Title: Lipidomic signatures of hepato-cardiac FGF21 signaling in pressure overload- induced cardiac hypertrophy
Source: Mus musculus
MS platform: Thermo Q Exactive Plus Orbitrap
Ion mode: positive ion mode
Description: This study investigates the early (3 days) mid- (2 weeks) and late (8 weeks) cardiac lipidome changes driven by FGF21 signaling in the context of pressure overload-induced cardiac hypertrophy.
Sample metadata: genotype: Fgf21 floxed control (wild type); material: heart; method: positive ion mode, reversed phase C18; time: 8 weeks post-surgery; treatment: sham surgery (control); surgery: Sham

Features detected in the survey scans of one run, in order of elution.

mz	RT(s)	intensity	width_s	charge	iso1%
285.2366	72	3.6e5	9	-	-
170.1290	72	3.4e5	34	-	-
236.2122	72	3.1e5	11	-	-
157.0973	79	3.6e5	38	-	-
218.1542	83	4.1e5	24	-	-
236.1396	83	3.4e5	23	-	-
262.2026	83	3.2e5	23	-	-
304.2019	85	4.3e5	83	-	-
265.1659	89	3.5e5	59	-	-
210.1239	91	3.1e5	26	-	-
283.2015	93	3.6e5	17	-	-
268.2382	93	3.4e5	30	-	-
197.1844	96	4.0e5	30	-	-
242.1499	96	3.4e5	12	-	-
308.1968	96	3.1e5	17	-	-
177.1237	98	1.3e6	89	-	-
170.1371	102	3.9e5	28	-	-
279.1815	102	3.8e5	60	-	-
264.1820	102	3.4e5	17	-	-
307.2128	106	4.7e5	132	-	-
307.2015	106	4.0e5	70	-	-
188.1647	106	3.7e5	9	-	-
189.1025	106	3.7e5	9	-	-
272.1757	106	3.5e5	11	-	-
228.1497	108	3.5e5	40	-	-
236.1396	112	3.7e5	61	-	-
259.1653	112	3.6e5	55	-	-
152.0708	114	4.2e5	108	-	-
186.1279	114	3.8e5	43	-	-
177.1237	115	1.3e6	19	-	-
230.1864	115	4.2e5	70	-	-
283.2379	115	3.8e5	40	-	-
216.1708	115	3.4e5	19	-	-
178.1076	117	4.4e5	98	-	-
218.1542	117	4.3e5	28	-	-
265.2100	125	4.3e5	19	-	-
245.1761	131	3.6e5	38	-	-
224.1869	134	4.0e5	64	-	-
308.1967	138	3.8e5	28	-	-
340.3939	138	3.7e5	11	-	-
331.2492	140	4.4e5	38	-	-
202.1803	140	3.4e5	38	-	-
228.1344	140	3.3e5	17	-	-
160.0970	140	3.3e5	15	-	-
151.1120	144	3.5e5	17	-	-
262.2027	146	4.2e5	15	-	-
268.2382	146	3.4e5	28	-	-
233.1286	146	3.3e5	28	-	-
193.1612	146	3.3e5	28	-	-
151.1313	148	3.2e5	19	-	-
197.1844	151	3.5e5	42	-	-
264.1819	153	3.4e5	21	-	-
249.2154	157	4.5e5	110	-	-
256.1908	161	4.1e5	104	-	-
180.1578	161	3.9e5	66	-	-
221.2014	161	3.6e5	9	-	-
171.1130	165	6.1e5	121	-	-
319.2492	165	4.8e5	66	-	-
245.1941	165	4.7e5	197	-	-
295.2603	165	4.3e5	55	-	-
280.2211	165	4.1e5	22	-	-
310.2125	165	4.1e5	32	-	-
320.2808	165	3.6e5	26	-	-
258.1813	166	1.3e6	131	-	-
238.2025	166	1.3e6	150	-	-
236.1867	166	1.1e6	138	-	-
230.1864	166	9.9e5	10	-	-
202.1188	166	8.2e5	49	-	-
159.1129	166	8.1e5	118	-	-
816.7202	166	8.1e5	13	-	-
216.1708	166	8.0e5	17	-	-
267.2291	166	7.2e5	44	-	-
223.1554	166	6.2e5	49	-	-
307.2492	166	6.1e5	188	-	-
162.1028	166	6.1e5	122	-	-
285.1808	166	5.9e5	237	-	-
307.2128	166	5.8e5	30	-	-
187.1079	166	5.7e5	121	-	-
321.2536	166	5.7e5	82	-	-
170.1290	166	5.6e5	89	-	-
236.1396	166	5.5e5	32	-	-
281.2222	166	5.4e5	216	-	-
228.1344	166	5.3e5	125	-	-
211.1555	166	5.2e5	89	-	-
310.2238	166	5.2e5	15	-	-
283.2015	166	5.2e5	208	-	-
293.2446	166	5.1e5	169	-	-
293.1971	166	5.0e5	192	-	-
242.1499	166	5.0e5	38	-	-
262.1550	166	5.0e5	162	-	-
308.1968	166	4.8e5	23	-	-
284.1968	166	4.8e5	14	-	-
252.1787	166	4.7e5	143	-	-
272.1969	166	4.6e5	12	-	-
256.1656	166	4.6e5	41	-	-
224.1869	166	4.6e5	24	-	-
275.1753	166	4.3e5	17	-	-
245.1761	166	4.3e5	8	-	-
259.1653	166	4.3e5	21	-	-
268.2382	166	4.1e5	28	-	-
